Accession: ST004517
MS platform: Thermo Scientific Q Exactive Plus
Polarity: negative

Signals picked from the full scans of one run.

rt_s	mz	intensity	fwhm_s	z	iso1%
778	375.2180	3.3e5	5	-	-
778	482.2534	3.2e5	4	-	-
778	571.1143	2.9e5	7	-	-
779	187.9419	2.5e5	8	-	-
779	673.1447	2.3e5	4	1	38
779	430.2634	1.7e5	6	-	-
779	232.9317	1.5e5	7	-	-
779	528.1420	1.0e5	6	-	-
779	451.3076	9.6e4	5	-	-
780	427.2626	1.0e6	6	1	28
780	491.2109	6.9e5	4	1	30
780	195.8959	6.6e5	4	-	-
780	87.4007	6.5e5	3	-	-
780	578.2185	5.4e5	5	1	53
780	196.1466	3.5e5	3	-	-
780	409.2965	3.4e5	5	-	-
780	89.6201	2.3e5	4	-	-
780	614.3724	1.6e5	6	-	-
780	477.3222	1.4e5	10	-	-
780	523.3101	1.4e5	6	-	-
780	96.9599	9.9e4	6	-	-
781	313.2389	6.9e5	7	1	18
781	570.1346	5.1e5	3	-	-
781	699.1380	4.7e5	4	-	-
781	889.6399	4.6e5	4	1	55
781	595.3848	4.4e5	2	-	-
781	89.5090	4.1e5	6	-	-
781	109.3239	3.7e5	5	-	-
781	839.6514	2.7e5	3	-	-
781	723.3827	2.6e5	4	-	-
781	554.2800	2.6e5	3	-	-
781	436.9898	2.4e5	4	-	-
781	437.5864	1.9e5	6	-	-
781	493.3531	1.7e5	4	-	-
781	796.5576	1.5e5	6	-	-
781	285.2071	1.4e5	4	-	-
781	337.2390	1.4e5	15	-	-
781	521.2592	1.3e5	5	-	-
781	489.2626	1.2e5	5	-	-
781	799.5960	1.2e5	6	-	-
781	109.5749	1.1e5	5	-	-
781	645.3252	1.1e5	6	-	-
781	404.2479	6.1e5	3	1	30
781	634.1466	4.9e5	3	-	-
781	97.4387	3.5e5	5	-	-
781	784.7010	3.0e5	4	-	-
781	609.1332	2.7e5	6	-	-
781	97.4404	2.0e5	3	-	-
781	738.5088	1.8e5	10	-	-
781	493.3184	1.5e5	6	-	-
781	495.2793	1.3e5	7	-	-
781	89.5076	1.1e5	5	-	-
781	512.3103	1.0e5	7	-	-
782	656.1676	8.0e5	4	-	-
782	97.4397	4.1e5	6	-	-
782	883.5549	2.9e5	6	1	62
782	498.3446	1.8e5	3	-	-
782	429.1957	1.7e5	3	-	-
782	436.9998	1.3e5	2	-	-
783	455.2421	5.2e5	7	-	-
783	527.3056	3.5e5	6	1	29
783	659.4219	2.5e5	3	-	-
783	325.1847	1.9e5	11	-	-
783	469.1080	1.7e5	3	-	-
783	436.3177	1.6e5	2	-	-
783	499.3102	1.4e5	4	-	-
783	924.5618	9.5e4	4	-	-
784	476.2790	7.0e5	4	1	26
784	537.2166	5.8e5	5	1	28
784	737.1582	2.4e5	4	1	27
784	763.1741	2.1e5	4	-	-
784	523.3650	1.3e5	21	-	-
784	513.2907	1.2e5	7	-	-
784	449.2437	1.0e5	4	-	-
784	84.0091	1.0e6	8	-	-
784	293.2126	6.1e5	5	1	20
784	329.1762	4.0e5	2	-	-
784	498.2836	3.3e5	5	1	41
784	635.1261	2.5e5	5	1	30
784	377.2337	2.5e5	3	-	-
784	527.2612	2.1e5	7	1	32
784	169.0257	1.9e5	14	-	-
784	701.5001	1.8e5	4	1	30
784	269.2126	1.7e5	7	-	-
784	270.9432	1.7e5	37	-	-
785	400.2708	1.2e6	3	1	23
785	564.3311	9.9e5	3	1	33
785	592.1542	7.1e5	4	-	-
785	707.5472	4.7e5	3	1	45
785	378.2499	4.5e5	3	-	-
785	383.2422	3.3e5	2	-	-
785	351.2310	2.2e5	3	-	-
785	229.1448	2.2e5	2	-	-
785	505.3181	1.6e5	5	-	-
785	467.3379	1.4e5	3	-	-
785	577.2818	1.3e5	3	-	-
785	431.3169	1.2e5	6	1	39
785	422.2532	1.1e5	2	-	-
786	779.5700	1.1e6	2	-	-
786	681.1682	9.1e5	3	1	22
786	803.5680	6.7e5	2	1	56
786	452.2654	4.8e5	3	1	21
786	720.1793	4.0e5	3	-	-
786	146.9661	3.6e5	9	-	-
786	313.0789	2.5e5	2	-	-
786	363.2546	2.3e5	5	-	-
786	449.2912	1.7e5	3	1	24
786	698.1579	1.6e5	3	-	-
786	425.2467	1.6e5	2	-	-
786	705.5304	1.3e5	4	-	-
786	551.1279	1.1e5	6	-	-
786	407.2807	1.0e5	7	-	-
787	457.2576	1.0e6	3	1	28
787	334.2062	5.1e5	4	1	17
787	273.1533	4.2e5	3	-	-
787	496.2680	2.1e5	3	-	-
787	519.1304	2.1e5	3	-	-
787	535.2010	1.7e5	3	-	-
787	485.3279	1.5e5	3	-	-
787	801.1941	1.3e5	5	-	-
787	639.1214	1.3e5	4	1	26
787	572.1317	1.1e6	2	1	20
787	444.3334	9.0e5	3	1	25
787	550.1111	5.1e5	2	-	-
787	255.2331	2.3e5	3	-	-
787	527.3412	1.4e5	5	-	-
787	377.1950	1.2e5	4	-	-
787	394.2239	1.1e5	5	-	-
787	523.0923	9.8e4	2	-	-
788	699.1387	1.9e5	5	1	29
788	155.8744	1.6e5	5	-	-
788	699.3812	1.5e5	5	-	-
789	229.1813	8.9e5	3	-	-
789	483.2701	5.9e5	4	1	25
789	479.3384	3.1e5	10	1	32
789	522.2806	2.5e5	3	-	-
789	478.2780	1.9e5	4	-	-
789	392.2638	1.6e5	3	1	32
789	317.2127	1.2e5	5	-	-
789	515.2070	1.1e5	4	-	-
790	575.1204	3.6e5	2	1	33
790	767.4458	2.9e5	3	1	41
790	433.3329	1.6e5	6	1	27
790	467.3013	1.4e5	3	-	-
790	577.3756	1.1e5	4	-	-
790	327.2547	1.1e5	7	1	23
791	190.9288	7.1e5	30	-	-
791	146.9388	3.7e5	30	-	-
791	452.2790	2.9e5	4	-	-
791	323.2233	2.7e5	3	-	-
791	636.1441	1.1e6	2	1	22
791	614.1234	3.8e5	2	-	-
791	377.2339	2.8e5	4	-	-
791	277.1449	1.4e5	4	-	-
791	333.1359	1.0e5	5	-	-
791	487.2915	1.0e5	15	1	26
791	587.1045	9.6e4	2	-	-
791	665.1207	9.5e4	2	-	-
792	470.3491	9.1e5	3	1	26
792	520.3649	7.9e5	4	1	32
792	447.3121	5.9e5	4	1	25
792	241.1813	3.7e5	3	-	-
792	540.3309	2.7e5	3	-	-
792	281.2487	2.7e5	3	-	-
792	314.2342	2.3e5	3	-	-
792	498.3438	2.1e5	4	1	33
792	523.2741	2.0e5	5	1	30
792	471.3255	1.6e5	4	-	-
792	827.6652	1.4e5	3	1	47
792	763.1730	1.4e5	5	1	21
792	538.3358	9.8e4	3	-	-
793	347.2232	9.2e5	3	1	22
793	464.1602	5.7e5	3	1	30
793	425.1493	2.6e5	3	-	-
793	397.2599	2.3e5	3	-	-
793	329.2338	2.2e5	3	1	21
793	809.2171	1.7e5	4	-	-
793	361.1332	1.6e5	3	-	-
793	407.1389	1.5e5	3	-	-
793	567.2977	1.4e5	4	1	22
793	885.7342	1.2e5	3	-	-
794	681.1684	9.9e5	6	1	26
794	517.3153	6.3e5	3	1	28
794	534.3442	6.3e5	3	1	33
794	720.1794	4.0e5	5	1	32
794	378.2324	3.9e5	5	1	21
794	556.3259	2.5e5	3	1	24
794	698.1588	1.6e5	5	1	25
794	491.3382	1.4e5	4	1	33
794	585.3031	1.1e5	3	-	-
794	512.3241	1.1e5	6	-	-
794	291.1970	1.0e5	7	-	-
794	485.3048	9.6e4	6	-	-
795	419.2808	1.7e5	2	-	-
795	101.9810	8.4e5	14	-	-
795	700.1569	7.9e5	3	1	24
795	699.3816	6.6e5	4	1	39
795	541.3210	5.9e5	6	1	31
795	363.2159	3.8e5	3	-	-
795	678.1362	3.2e5	2	1	22
795	527.3055	2.6e5	10	1	36
795	168.9869	1.9e5	18	-	-
795	577.3756	9.5e4	6	-	-
796	297.1534	8.3e5	13	1	17
796	356.2813	2.5e5	2	-	-
796	314.2343	2.5e5	3	1	17
796	258.9163	1.4e5	27	-	-
796	550.1113	1.4e5	5	-	-
796	192.9291	1.3e5	29	-	-
796	326.9038	1.1e5	12	-	-
796	479.3023	1.1e5	3	-	-
797	745.1812	5.5e5	6	-	-
797	784.2149	2.1e5	6	1	23
797	185.9498	1.9e5	27	-	-
797	439.2459	1.5e5	3	-	-
797	270.2081	1.4e5	6	-	-
797	485.2514	1.2e5	2	-	-
797	762.1935	1.1e5	5	-	-
797	520.2664	1.8e5	2	-	-
797	385.2714	1.8e5	4	1	24
797	759.5342	1.3e5	7	1	58
797	538.1798	1.2e5	4	-	-
798	725.1586	1.1e6	2	1	26
798	510.2901	7.8e5	5	1	28
798	764.1918	4.0e5	3	1	28
798	497.2950	2.7e5	5	1	30
798	742.1489	1.7e5	2	-	-
798	319.2284	1.3e5	4	1	22
798	462.3229	1.2e5	3	-	-
799	407.2032	3.8e5	3	1	19
799	317.2336	3.1e5	3	-	-
799	371.1531	3.1e5	3	-	-
799	572.1319	2.3e5	5	1	16
799	746.1847	1.5e5	5	1	22
799	307.2051	1.5e5	2	-	-
799	493.3539	1.2e5	6	1	18
799	446.2143	1.2e5	3	-	-
799	356.2446	1.2e5	3	-	-
799	663.5213	1.1e5	2	-	-
799	419.1592	9.5e4	3	-	-
799	809.2170	3.3e5	5	1	31
799	315.2543	1.7e5	3	1	21
799	848.2536	1.2e5	5	1	30
799	477.3590	1.1e5	14	-	-
800	614.1233	6.3e5	5	1	15
800	587.1046	1.6e5	5	1	22
800	343.2283	1.6e5	12	1	21
800	579.3421	1.6e5	4	1	27
800	608.3188	1.4e5	3	-	-
800	552.3316	1.2e5	26	-	-
800	613.3807	1.1e5	3	-	-
800	391.2258	1.0e5	27	-	-
801	465.3226	6.1e5	2	1	30
801	789.1937	3.8e5	2	1	31
801	267.1971	2.7e5	3	1	16
801	828.2061	2.1e5	2	1	29
801	504.3336	1.5e5	3	-	-
801	571.2896	1.1e5	4	1	32
801	363.2158	9.3e5	2	1	20
801	496.2687	2.7e5	3	-	-
801	431.2031	1.8e5	2	-	-
801	402.2265	1.7e5	2	-	-
801	845.2433	1.5e5	2	-	-
801	341.2336	1.4e5	2	-	-
801	395.1530	1.3e5	2	-	-
801	380.2448	1.0e5	2	-	-
801	479.3011	9.6e4	3	-	-
802	313.2389	4.2e5	3	1	18
802	398.3279	1.2e5	3	-	-
802	665.1203	9.7e4	5	-	-
802	311.2234	2.5e5	4	1	20
802	373.2601	2.2e5	3	1	24
803	678.1362	5.9e5	4	1	19
803	566.3471	1.9e5	3	-	-
803	581.0144	1.7e5	3	-	-
803	537.3243	1.4e5	3	1	37
803	651.1172	1.1e5	5	1	18
803	212.9375	1.1e5	5	-	-
803	729.1332	1.1e5	3	1	27
803	529.2230	1.0e5	4	1	29
803	173.9265	9.9e4	18	-	-
803	571.1399	9.5e4	3	-	-
804	497.2849	6.2e5	5	1	24
804	536.2961	3.0e5	4	1	36
804	221.1552	2.6e5	2	-	-
804	411.3600	2.2e5	2	1	24
804	565.2723	1.4e5	5	1	33
804	873.2569	1.3e5	6	1	32
804	492.2936	1.3e5	3	1	41
804	853.2332	1.3e5	4	1	34
804	514.3141	9.7e4	3	1	29
805	439.2472	2.7e5	5	1	24
805	491.3384	1.5e5	5	1	36
805	285.2077	1.1e5	4	-	-
806	725.3975	4.2e5	3	1	38
806	345.2440	3.2e5	3	1	25
806	405.2265	1.9e5	3	1	21
806	329.2162	1.3e5	5	1	22
806	937.2732	1.1e5	5	1	39
806	321.2206	6.5e5	3	1	19
806	635.1525	5.4e5	3	-	-
806	370.2603	4.1e5	3	-	-
806	259.1918	2.5e5	2	-	-
806	485.1163	2.4e5	4	1	28
806	389.1975	2.2e5	2	-	-
806	674.1636	2.0e5	3	-	-
806	426.1723	1.6e5	3	-	-
806	316.9481	1.1e5	12	-	-
806	645.0268	1.1e5	3	-	-
807	764.1915	1.0e6	5	1	28
807	742.1487	4.3e5	5	1	22
807	248.9609	2.3e5	13	-	-
807	80.0119	1.5e5	4	-	-
807	617.3701	1.4e5	3	1	38
808	478.2944	7.2e5	4	1	20
808	379.2494	4.4e5	3	-	-
808	269.2126	2.9e5	3	1	21
808	715.1297	1.1e5	5	-	-
809	699.1650	9.2e5	3	-	-
809	738.1760	5.9e5	2	1	30
809	303.2181	4.1e5	3	-	-
809	716.1560	2.5e5	2	-	-
809	472.3650	1.1e5	4	1	34
809	469.2577	9.6e4	7	1	23
810	828.2060	6.2e5	4	1	30
810	243.1969	6.1e5	3	1	16
810	247.1707	6.1e5	3	1	17
810	806.1846	2.7e5	4	1	26
810	436.2839	2.1e5	3	-	-
810	481.3175	1.6e5	3	-	-
810	405.2652	1.5e5	3	-	-
810	421.2815	1.0e5	3	-	-
810	779.1647	9.5e4	3	-	-
810	347.2443	5.3e5	3	1	20
810	391.2709	4.7e5	3	1	21
810	435.2969	2.3e5	5	-	-
810	479.3229	1.7e5	3	-	-
810	605.3579	1.1e5	4	1	33
810	634.3344	1.1e5	4	-	-
810	462.1812	1.1e5	3	-	-
810	466.2945	9.9e4	5	-	-
811	763.2001	5.6e5	5	-	-
811	802.2123	5.5e5	3	1	29
811	639.3968	3.9e5	3	1	35
811	892.2464	2.9e5	4	1	32
811	780.1913	2.2e5	3	-	-
811	870.2240	1.6e5	4	1	28
811	678.4078	1.1e5	4	-	-
812	853.2331	6.2e5	4	1	30
812	180.9735	1.6e5	27	-	-
812	152.9783	1.5e5	8	-	-
812	683.3865	1.3e5	4	-	-
812	219.9843	1.1e5	8	-	-
813	373.0455	5.3e5	2	-	-
813	597.1334	5.1e5	3	1	21
813	307.1228	3.0e5	3	-	-
813	537.3285	2.3e5	3	1	29
813	399.2868	1.9e5	4	1	24
813	495.2794	1.5e5	7	1	31
813	561.3284	1.4e5	3	-	-
813	636.1439	1.2e5	3	-	-
813	539.3421	1.2e5	6	1	30
814	917.2490	4.9e5	3	1	33
814	625.3445	4.5e5	3	1	35
814	827.2140	3.3e5	3	-	-
814	866.2512	3.0e5	3	1	36
814	956.2440	1.9e5	4	1	40
814	276.1971	1.8e5	2	-	-
814	844.2295	1.4e5	3	-	-
814	934.2397	1.3e5	4	1	24
814	419.0516	9.4e4	4	-	-
814	343.2494	9.3e5	4	1	20
814	382.2602	6.7e5	4	1	24
814	343.2856	5.2e5	3	1	14
814	700.1564	5.0e5	4	1	22
814	404.2421	4.3e5	4	1	24
814	397.1687	4.1e5	4	1	25
814	678.1359	3.0e5	3	-	-
814	685.4642	2.9e5	2	-	-
814	355.2023	1.9e5	2	-	-
814	185.1180	1.3e5	3	-	-
814	438.1721	1.2e5	3	-	-
815	84.0090	1.1e6	6	-	-
815	481.2998	7.5e5	6	1	34
815	433.2188	4.3e5	4	1	27
815	472.2297	2.5e5	4	1	26
815	930.2678	2.5e5	3	-	-
815	981.2468	2.4e5	3	1	38
815	891.2542	2.3e5	3	-	-
815	413.2660	2.2e5	3	-	-
815	645.0268	2.0e5	3	-	-
815	331.1922	1.7e5	2	-	-
815	496.3108	1.6e5	4	1	24
815	817.5776	1.3e5	8	-	-
815	647.0231	1.3e5	3	-	-
815	296.6987	1.2e5	3	-	-
815	834.5683	1.2e5	3	1	45
816	297.2370	5.4e5	4	-	-
816	144.9236	3.7e5	28	-	-
816	348.2217	3.2e5	5	1	18
